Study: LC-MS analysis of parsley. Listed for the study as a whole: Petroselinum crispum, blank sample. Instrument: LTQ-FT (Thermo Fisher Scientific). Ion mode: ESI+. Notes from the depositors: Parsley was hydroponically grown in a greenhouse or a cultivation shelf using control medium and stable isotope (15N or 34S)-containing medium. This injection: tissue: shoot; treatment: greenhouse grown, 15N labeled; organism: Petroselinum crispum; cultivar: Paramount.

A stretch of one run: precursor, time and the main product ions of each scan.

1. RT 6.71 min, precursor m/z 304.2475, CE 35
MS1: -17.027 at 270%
MZ, Rel. Int.
199.058, 228
240.963, 69
244.862, 70
259.227, 302
262.137, 84
262.909, 1000
263.935, 76
280.745, 178
283.686, 315
294.697, 77

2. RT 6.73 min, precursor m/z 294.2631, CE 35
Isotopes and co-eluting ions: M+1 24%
MZ, Rel. Int.
249.096, 1000
252.921, 77
275.885, 50

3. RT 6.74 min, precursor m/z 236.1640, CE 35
MZ, Rel. Int.
151.080, 83
165.998, 1000
221.180, 34

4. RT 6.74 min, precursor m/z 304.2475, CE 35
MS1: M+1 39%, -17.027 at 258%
MZ, Rel. Int.
132.852, 39
218.884, 54
223.127, 38
240.879, 54
258.874, 209
262.863, 1000
263.935, 185
280.928, 85
286.323, 622
287.010, 430

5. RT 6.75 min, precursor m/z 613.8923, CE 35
MZ, Rel. Int.
402.954, 356
483.527, 531
511.174, 377
552.811, 481
566.778, 268
572.378, 276
595.247, 646
596.373, 477
597.334, 1000
599.539, 356

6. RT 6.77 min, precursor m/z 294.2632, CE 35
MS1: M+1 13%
MZ, Rel. Int.
249.055, 1000
276.056, 50
277.114, 25

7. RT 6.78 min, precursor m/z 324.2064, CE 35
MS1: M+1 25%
MZ, Rel. Int.
212.093, 27
213.162, 35
268.136, 467
269.107, 1000
280.103, 26
283.158, 24
307.053, 38

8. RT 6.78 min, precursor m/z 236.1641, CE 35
MZ, Rel. Int.
150.989, 94
165.975, 1000
221.150, 29

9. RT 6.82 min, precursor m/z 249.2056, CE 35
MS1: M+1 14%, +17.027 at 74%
MZ, Rel. Int.
100.856, 73
114.964, 352
116.935, 120
132.952, 26
158.971, 23
172.987, 1000
174.953, 100
203.071, 66
221.180, 30
230.969, 156

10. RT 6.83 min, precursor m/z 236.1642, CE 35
MZ, Rel. Int.
150.976, 77
166.009, 1000
180.144, 24
221.210, 47

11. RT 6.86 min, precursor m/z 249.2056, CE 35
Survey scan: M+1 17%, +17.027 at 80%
MZ, Rel. Int.
100.872, 70
114.976, 376
116.910, 152
173.072, 1000
191.156, 21
202.921, 29
207.054, 36
221.197, 29
231.058, 125

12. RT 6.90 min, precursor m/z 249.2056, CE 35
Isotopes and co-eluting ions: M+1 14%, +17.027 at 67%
MZ, Rel. Int.
100.855, 44
114.990, 323
116.991, 153
172.999, 1000
203.092, 29
231.199, 78

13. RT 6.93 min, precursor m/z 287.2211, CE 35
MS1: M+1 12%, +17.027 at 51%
MZ, Rel. Int.
124.988, 104
174.958, 164
203.185, 184
222.856, 83
224.989, 89
227.251, 75
245.294, 88
251.206, 78
259.158, 117
269.337, 1000

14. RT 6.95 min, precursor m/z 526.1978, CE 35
MZ, Rel. Int.
410.313, 231
433.065, 270
445.682, 122
462.896, 181
467.124, 226
481.319, 160
488.443, 137
490.853, 191
507.440, 382
509.041, 1000

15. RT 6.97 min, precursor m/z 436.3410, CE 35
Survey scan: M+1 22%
MZ, Rel. Int.
148.994, 38
278.926, 26
391.000, 1000
417.830, 26
418.933, 22

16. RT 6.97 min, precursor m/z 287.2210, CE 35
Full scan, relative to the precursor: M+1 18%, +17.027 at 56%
MZ, Rel. Int.
174.880, 165
187.074, 141
203.033, 626
224.979, 185
231.023, 94
241.037, 161
245.121, 114
259.277, 119
268.262, 595
269.233, 1000

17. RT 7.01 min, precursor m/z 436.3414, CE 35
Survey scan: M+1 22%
MZ, Rel. Int.
149.005, 57
260.137, 20
278.972, 28
390.472, 164
391.175, 1000
417.832, 24

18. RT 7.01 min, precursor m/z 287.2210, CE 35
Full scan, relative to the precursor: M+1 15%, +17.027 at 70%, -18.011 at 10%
MZ, Rel. Int.
174.890, 269
176.906, 102
189.138, 241
199.002, 98
203.147, 393
223.026, 125
225.013, 359
245.872, 131
250.933, 135
269.300, 1000

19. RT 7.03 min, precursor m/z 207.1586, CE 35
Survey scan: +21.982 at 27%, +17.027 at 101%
MZ, Rel. Int.
89.003, 234
119.041, 33
132.988, 579
145.042, 305
151.116, 1000
160.994, 54
165.937, 37
175.987, 42
177.016, 44
189.057, 262

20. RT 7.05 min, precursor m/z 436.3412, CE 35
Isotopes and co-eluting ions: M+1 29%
MZ, Rel. Int.
390.942, 1000

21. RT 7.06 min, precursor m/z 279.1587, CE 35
MZ, Rel. Int.
133.133, 28
148.964, 210
167.084, 78
177.221, 23
204.808, 1000
233.117, 41
237.158, 48
237.906, 56
251.061, 32
261.227, 141

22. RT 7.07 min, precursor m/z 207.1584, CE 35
MZ, Rel. Int.
89.019, 218
132.986, 513
145.076, 347
147.036, 24
151.016, 1000
160.932, 37
162.984, 32
165.114, 35
178.947, 35
189.019, 223

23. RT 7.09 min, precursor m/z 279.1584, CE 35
MZ, Rel. Int.
94.926, 27
148.993, 352
167.020, 114
201.051, 34
204.913, 1000
219.906, 33
233.045, 44
243.168, 28
250.751, 24
261.142, 178

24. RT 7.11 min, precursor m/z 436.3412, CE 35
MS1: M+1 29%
MZ, Rel. Int.
186.215, 20
261.134, 49
262.042, 54
283.308, 67
339.168, 27
363.185, 22
390.371, 26
391.921, 1000
395.917, 43
419.338, 80

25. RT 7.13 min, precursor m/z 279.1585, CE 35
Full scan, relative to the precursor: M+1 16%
MZ, Rel. Int.
148.956, 297
166.894, 65
204.800, 1000
221.106, 27
232.974, 57
237.169, 35
238.059, 22
243.198, 40
251.200, 48
261.043, 177

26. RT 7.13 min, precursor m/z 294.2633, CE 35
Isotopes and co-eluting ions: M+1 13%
MZ, Rel. Int.
249.045, 1000
276.115, 28

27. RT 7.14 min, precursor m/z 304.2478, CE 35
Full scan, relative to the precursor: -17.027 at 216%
MZ, Rel. Int.
162.001, 58
192.180, 46
240.821, 57
256.903, 52
258.787, 73
262.861, 647
263.982, 57
281.845, 82
286.180, 1000
286.894, 762

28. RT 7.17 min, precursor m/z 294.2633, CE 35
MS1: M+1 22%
MZ, Rel. Int.
249.023, 1000
276.150, 34

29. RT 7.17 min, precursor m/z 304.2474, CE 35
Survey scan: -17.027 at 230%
MZ, Rel. Int.
199.246, 54
240.948, 59
245.061, 104
258.011, 43
259.168, 119
262.802, 863
279.975, 47
280.750, 124
286.265, 285
286.948, 1000

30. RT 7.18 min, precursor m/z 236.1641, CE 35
MZ, Rel. Int.
151.032, 91
165.975, 1000
221.226, 30

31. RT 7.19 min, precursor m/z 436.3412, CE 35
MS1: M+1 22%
MZ, Rel. Int.
149.133, 22
361.654, 28
390.675, 96
391.452, 57
392.105, 1000
395.654, 36
407.940, 21
412.776, 29
419.045, 45
421.332, 42

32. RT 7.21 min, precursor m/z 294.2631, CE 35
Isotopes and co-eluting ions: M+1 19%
MZ, Rel. Int.
248.993, 1000
253.067, 35
276.192, 35

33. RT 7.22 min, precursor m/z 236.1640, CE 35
MZ, Rel. Int.
151.012, 94
166.022, 1000
221.019, 25

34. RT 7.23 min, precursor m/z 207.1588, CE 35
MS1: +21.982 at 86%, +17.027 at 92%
MZ, Rel. Int.
88.932, 222
101.022, 33
121.084, 37
132.939, 492
145.093, 328
146.914, 38
151.060, 1000
161.053, 31
176.060, 28
189.149, 199

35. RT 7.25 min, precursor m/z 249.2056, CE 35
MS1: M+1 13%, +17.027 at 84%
MZ, Rel. Int.
100.851, 51
115.005, 343
116.947, 97
173.007, 1000
174.979, 88
190.839, 22
203.085, 25
231.082, 131

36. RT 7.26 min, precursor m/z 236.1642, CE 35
MZ, Rel. Int.
150.991, 98
166.051, 1000
180.086, 25
221.129, 28

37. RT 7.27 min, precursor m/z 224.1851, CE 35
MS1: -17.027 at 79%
MZ, Rel. Int.
178.123, 93
179.963, 32
182.936, 1000
196.070, 35
200.987, 44
206.150, 99
207.046, 867
208.140, 144

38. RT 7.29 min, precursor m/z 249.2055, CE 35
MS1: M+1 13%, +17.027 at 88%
MZ, Rel. Int.
100.950, 74
114.881, 286
116.892, 82
172.944, 1000
174.989, 56
203.058, 25
221.105, 41
231.063, 134

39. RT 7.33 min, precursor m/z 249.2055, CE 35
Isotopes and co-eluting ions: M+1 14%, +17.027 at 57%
MZ, Rel. Int.
114.952, 286
116.877, 103
172.963, 1000
174.903, 61
189.198, 25
203.142, 24
231.013, 112

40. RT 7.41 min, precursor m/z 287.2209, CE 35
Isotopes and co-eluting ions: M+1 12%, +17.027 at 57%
MZ, Rel. Int.
174.991, 147
203.070, 596
212.829, 124
223.137, 144
224.918, 243
239.079, 133
240.927, 166
245.214, 152
259.194, 181
269.230, 1000

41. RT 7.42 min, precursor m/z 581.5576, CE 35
MZ, Rel. Int.
434.474, 70
454.088, 55
521.976, 83
534.892, 61
538.598, 99
540.086, 109
558.658, 111
562.575, 92
564.120, 1000
565.041, 130

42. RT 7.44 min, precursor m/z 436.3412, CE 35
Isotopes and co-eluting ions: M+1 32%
MZ, Rel. Int.
278.995, 38
391.127, 1000
418.978, 28

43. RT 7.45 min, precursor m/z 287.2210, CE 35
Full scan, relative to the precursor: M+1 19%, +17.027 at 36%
MZ, Rel. Int.
160.906, 174
162.911, 242
174.948, 172
203.147, 715
222.861, 198
225.017, 402
241.159, 272
242.939, 147
269.313, 1000
270.133, 129

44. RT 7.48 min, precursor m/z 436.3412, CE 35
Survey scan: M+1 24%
MZ, Rel. Int.
148.943, 23
260.914, 22
278.985, 28
390.405, 270
391.032, 1000

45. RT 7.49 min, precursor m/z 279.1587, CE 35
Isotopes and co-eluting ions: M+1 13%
MZ, Rel. Int.
148.952, 319
161.123, 22
166.892, 77
200.995, 29
204.768, 1000
209.192, 23
221.209, 25
233.243, 50
261.182, 135
263.158, 29

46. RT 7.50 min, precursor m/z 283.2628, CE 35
MZ, Rel. Int.
88.914, 104
94.993, 140
109.011, 134
133.050, 221
135.097, 138
149.032, 125
177.128, 197
237.111, 112
247.301, 368
265.124, 1000

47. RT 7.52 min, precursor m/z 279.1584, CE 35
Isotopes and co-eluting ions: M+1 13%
MZ, Rel. Int.
148.983, 344
167.104, 99
204.961, 1000
220.078, 20
233.213, 43
234.931, 27
237.295, 61
238.015, 44
243.242, 42
261.202, 247

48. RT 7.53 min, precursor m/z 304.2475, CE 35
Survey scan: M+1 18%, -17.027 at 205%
MZ, Rel. Int.
199.108, 106
219.093, 36
257.719, 51
258.761, 129
262.774, 397
263.956, 89
268.890, 43
280.867, 123
286.079, 346
286.882, 1000

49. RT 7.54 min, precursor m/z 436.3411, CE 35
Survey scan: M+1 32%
MZ, Rel. Int.
300.372, 39
379.943, 30
390.828, 60
392.158, 1000
395.833, 24
419.164, 92
420.394, 27

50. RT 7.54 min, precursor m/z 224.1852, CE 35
MZ, Rel. Int.
177.974, 83
182.852, 1000
196.057, 37
200.836, 43
206.090, 104
207.145, 840
208.008, 149

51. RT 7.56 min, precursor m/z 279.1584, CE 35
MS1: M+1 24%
MZ, Rel. Int.
149.062, 271
166.976, 97
204.961, 1000
221.085, 26
235.044, 28
237.122, 38
237.902, 55
242.898, 27
251.197, 49
261.187, 167

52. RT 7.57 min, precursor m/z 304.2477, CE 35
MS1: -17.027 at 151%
MZ, Rel. Int.
199.134, 103
240.958, 71
258.020, 75
259.083, 156
262.305, 117
262.910, 488
263.823, 78
276.033, 85
285.777, 452
286.870, 1000

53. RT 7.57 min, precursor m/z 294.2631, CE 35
MZ, Rel. Int.
173.026, 24
249.008, 1000
252.896, 29
276.224, 38

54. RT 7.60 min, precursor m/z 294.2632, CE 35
MZ, Rel. Int.
249.097, 1000
275.978, 35

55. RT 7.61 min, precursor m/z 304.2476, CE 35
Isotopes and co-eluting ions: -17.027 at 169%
MZ, Rel. Int.
198.879, 136
221.163, 59
244.149, 76
245.045, 67
258.773, 232
262.856, 718
263.890, 141
280.881, 103
286.190, 834
287.011, 1000

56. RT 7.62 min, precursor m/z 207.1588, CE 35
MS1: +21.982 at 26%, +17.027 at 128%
MZ, Rel. Int.
89.008, 158
107.047, 25
123.015, 43
133.044, 499
145.035, 273
149.095, 27
150.970, 1000
161.044, 38
179.024, 44
189.056, 167

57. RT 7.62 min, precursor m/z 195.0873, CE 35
MZ, Rel. Int.
133.049, 84
137.983, 1000
151.081, 42
177.075, 169

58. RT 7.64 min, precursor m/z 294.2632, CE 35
MZ, Rel. Int.
249.006, 1000
276.024, 29

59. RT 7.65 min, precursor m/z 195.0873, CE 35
MZ, Rel. Int.
88.984, 73
132.984, 80
138.076, 1000
149.050, 28
151.081, 44
167.133, 21
176.988, 144

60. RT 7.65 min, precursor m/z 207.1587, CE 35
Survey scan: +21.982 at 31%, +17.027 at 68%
MZ, Rel. Int.
88.990, 246
132.930, 516
145.062, 397
147.144, 49
151.008, 1000
160.976, 45
165.022, 36
177.084, 30
179.018, 48
189.155, 299

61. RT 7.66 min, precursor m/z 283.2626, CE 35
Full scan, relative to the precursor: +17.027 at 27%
MZ, Rel. Int.
89.069, 85
94.922, 109
133.145, 180
135.129, 175
149.019, 106
177.146, 156
236.962, 128
240.990, 188
247.248, 394
265.122, 1000

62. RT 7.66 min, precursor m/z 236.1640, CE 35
MZ, Rel. Int.
151.004, 93
166.049, 1000
221.021, 36

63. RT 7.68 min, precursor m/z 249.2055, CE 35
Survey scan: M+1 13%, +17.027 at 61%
MZ, Rel. Int.
100.962, 60
114.927, 340
116.924, 113
173.032, 1000
174.837, 74
202.990, 32
230.977, 142

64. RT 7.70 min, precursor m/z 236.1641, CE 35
MZ, Rel. Int.
150.936, 98
166.056, 1000
180.153, 21
221.123, 31

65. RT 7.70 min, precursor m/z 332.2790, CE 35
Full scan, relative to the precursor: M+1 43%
MZ, Rel. Int.
198.192, 34
229.141, 36
250.186, 51
256.104, 94
268.849, 54
286.817, 157
291.067, 200
304.262, 81
313.317, 1000
314.330, 320

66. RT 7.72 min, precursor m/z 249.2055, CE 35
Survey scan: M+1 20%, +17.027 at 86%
MZ, Rel. Int.
100.972, 77
114.870, 285
116.949, 96
132.823, 23
172.938, 1000
174.864, 55
203.090, 27
220.997, 22
231.113, 151

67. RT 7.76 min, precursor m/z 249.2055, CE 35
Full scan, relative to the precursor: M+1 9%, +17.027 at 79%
MZ, Rel. Int.
100.934, 59
114.874, 329
116.983, 145
133.117, 24
158.961, 24
172.967, 1000
174.989, 109
193.092, 25
202.936, 33
231.187, 122

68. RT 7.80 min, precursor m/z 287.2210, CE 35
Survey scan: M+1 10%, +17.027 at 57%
MZ, Rel. Int.
176.955, 116
186.975, 130
198.985, 157
202.971, 360
223.010, 122
224.862, 174
228.910, 110
241.101, 179
268.251, 814
269.219, 1000

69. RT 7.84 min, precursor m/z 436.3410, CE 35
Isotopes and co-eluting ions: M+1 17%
MZ, Rel. Int.
149.023, 31
166.969, 21
260.210, 25
390.968, 1000
419.287, 40

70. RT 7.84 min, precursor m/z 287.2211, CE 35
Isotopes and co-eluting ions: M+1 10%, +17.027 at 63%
MZ, Rel. Int.
110.905, 183
124.958, 206
161.060, 196
163.127, 165
174.934, 289
203.112, 698
224.926, 319
246.062, 150
268.322, 1000
269.249, 818

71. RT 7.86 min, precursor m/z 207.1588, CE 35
MZ, Rel. Int.
88.929, 214
100.951, 35
133.024, 516
144.955, 288
147.029, 32
149.007, 24
151.063, 1000
160.988, 47
189.080, 288
191.247, 24

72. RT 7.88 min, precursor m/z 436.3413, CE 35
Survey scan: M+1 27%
MZ, Rel. Int.
149.017, 28
278.847, 27
390.317, 63
391.064, 1000
419.026, 25

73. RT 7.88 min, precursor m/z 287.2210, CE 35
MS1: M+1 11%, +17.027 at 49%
MZ, Rel. Int.
163.165, 160
174.929, 313
177.131, 170
199.108, 159
203.105, 499
224.934, 387
241.100, 305
245.794, 202
268.337, 755
269.162, 1000

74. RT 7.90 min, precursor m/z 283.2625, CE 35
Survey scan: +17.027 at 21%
MZ, Rel. Int.
88.928, 121
94.885, 92
108.946, 113
133.108, 224
134.987, 160
177.002, 185
241.072, 115
241.996, 139
247.296, 424
265.092, 1000

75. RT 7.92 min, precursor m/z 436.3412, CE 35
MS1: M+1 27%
MZ, Rel. Int.
148.983, 26
278.746, 30
390.406, 150
391.114, 1000
417.852, 33
418.760, 22

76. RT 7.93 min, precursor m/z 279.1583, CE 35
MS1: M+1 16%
MZ, Rel. Int.
149.060, 244
166.932, 83
201.071, 48
204.975, 1000
232.977, 41
235.035, 35
238.142, 51
243.138, 43
251.219, 39
261.177, 146

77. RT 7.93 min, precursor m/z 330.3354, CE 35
MZ, Rel. Int.
102.059, 23
105.910, 60
253.961, 25
286.315, 59
312.377, 1000
313.336, 53

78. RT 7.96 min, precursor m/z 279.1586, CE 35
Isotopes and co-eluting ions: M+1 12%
MZ, Rel. Int.
148.962, 337
167.037, 93
187.122, 33
204.880, 1000
233.137, 36
237.191, 35
238.021, 35
243.075, 42
251.159, 50
261.089, 68

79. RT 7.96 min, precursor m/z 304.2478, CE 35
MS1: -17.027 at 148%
MZ, Rel. Int.
199.064, 116
243.961, 41
245.085, 89
257.991, 84
258.994, 79
262.925, 1000
263.779, 122
268.087, 68
285.997, 287
286.986, 898

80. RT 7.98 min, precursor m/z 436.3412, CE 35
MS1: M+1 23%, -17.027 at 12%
MZ, Rel. Int.
280.026, 27
356.901, 41
387.441, 22
391.118, 223
392.093, 1000
394.851, 29

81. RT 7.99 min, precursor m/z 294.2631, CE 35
MZ, Rel. Int.
172.898, 21
249.036, 1000
252.965, 52
276.208, 39
276.981, 20

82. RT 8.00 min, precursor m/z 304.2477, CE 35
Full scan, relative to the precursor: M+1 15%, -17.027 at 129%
MZ, Rel. Int.
258.979, 99
260.112, 82
261.962, 78
262.928, 470
263.843, 62
276.155, 47
277.292, 49
286.056, 358
286.931, 1000
289.084, 107

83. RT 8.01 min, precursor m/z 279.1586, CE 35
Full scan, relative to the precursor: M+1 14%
MZ, Rel. Int.
148.980, 239
166.958, 77
203.240, 37
204.204, 83
204.946, 1000
221.202, 31
237.077, 44
237.980, 43
243.244, 54
261.160, 173

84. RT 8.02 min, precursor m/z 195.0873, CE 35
MZ, Rel. Int.
89.044, 72
133.069, 76
137.962, 1000
150.996, 61
177.068, 152

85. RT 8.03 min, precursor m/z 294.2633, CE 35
MZ, Rel. Int.
249.073, 1000
252.995, 31
275.970, 38

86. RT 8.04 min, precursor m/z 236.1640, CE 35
MZ, Rel. Int.
151.048, 81
165.973, 1000
180.055, 22
221.083, 35

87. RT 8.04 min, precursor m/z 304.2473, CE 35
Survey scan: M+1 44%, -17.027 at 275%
MZ, Rel. Int.
180.193, 65
198.985, 94
222.005, 49
243.141, 48
258.198, 96
258.992, 58
262.928, 569
280.738, 148
286.304, 1000
287.140, 690

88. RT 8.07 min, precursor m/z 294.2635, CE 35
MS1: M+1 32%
MZ, Rel. Int.
249.007, 1000
252.918, 27
276.038, 46

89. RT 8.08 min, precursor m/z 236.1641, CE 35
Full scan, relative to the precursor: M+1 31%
MZ, Rel. Int.
150.996, 76
166.030, 1000
221.078, 37

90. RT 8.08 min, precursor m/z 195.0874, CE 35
MZ, Rel. Int.
88.947, 76
133.014, 85
138.052, 1000
151.095, 32
177.110, 110

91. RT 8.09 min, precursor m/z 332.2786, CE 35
MZ, Rel. Int.
105.956, 173
227.033, 191
256.257, 412
262.858, 270
269.091, 411
286.192, 366
287.352, 502
291.082, 408
314.347, 1000
314.953, 298

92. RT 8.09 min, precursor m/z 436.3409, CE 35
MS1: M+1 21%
MZ, Rel. Int.
177.055, 39
283.040, 43
301.337, 63
391.246, 690
392.127, 1000
402.068, 37
409.433, 90
415.832, 71
419.370, 170
420.261, 49

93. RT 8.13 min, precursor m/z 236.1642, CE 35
MZ, Rel. Int.
151.054, 88
165.978, 1000
180.084, 22
217.950, 22
221.039, 35

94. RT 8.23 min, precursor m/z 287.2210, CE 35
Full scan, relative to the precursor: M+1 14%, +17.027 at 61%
MZ, Rel. Int.
174.960, 168
203.100, 401
213.175, 130
224.985, 371
227.155, 161
241.129, 179
244.892, 161
246.104, 134
258.753, 193
269.260, 1000

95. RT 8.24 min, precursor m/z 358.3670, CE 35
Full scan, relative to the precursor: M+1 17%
MZ, Rel. Int.
106.122, 875
179.153, 90
253.221, 98
259.071, 77
296.337, 292
312.266, 1000
312.945, 113
316.958, 286
323.063, 81
328.202, 64

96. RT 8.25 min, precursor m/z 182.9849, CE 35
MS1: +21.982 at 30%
MZ, Rel. Int.
104.996, 25
123.060, 51
141.949, 1000
146.992, 33
164.991, 115

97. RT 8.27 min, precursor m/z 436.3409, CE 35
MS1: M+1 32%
MZ, Rel. Int.
148.940, 27
278.831, 23
390.942, 1000

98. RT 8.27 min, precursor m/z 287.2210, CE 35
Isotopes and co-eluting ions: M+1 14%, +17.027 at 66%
MZ, Rel. Int.
124.841, 138
174.963, 306
186.953, 136
189.106, 211
202.903, 435
224.910, 165
227.155, 154
257.236, 144
268.238, 646
269.231, 1000

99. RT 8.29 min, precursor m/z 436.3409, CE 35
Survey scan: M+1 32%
MZ, Rel. Int.
211.869, 21
280.024, 24
391.218, 360
392.082, 1000
395.918, 27
408.833, 25

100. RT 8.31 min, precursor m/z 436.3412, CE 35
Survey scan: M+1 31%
MZ, Rel. Int.
148.988, 38
391.017, 1000
418.030, 21
418.838, 21
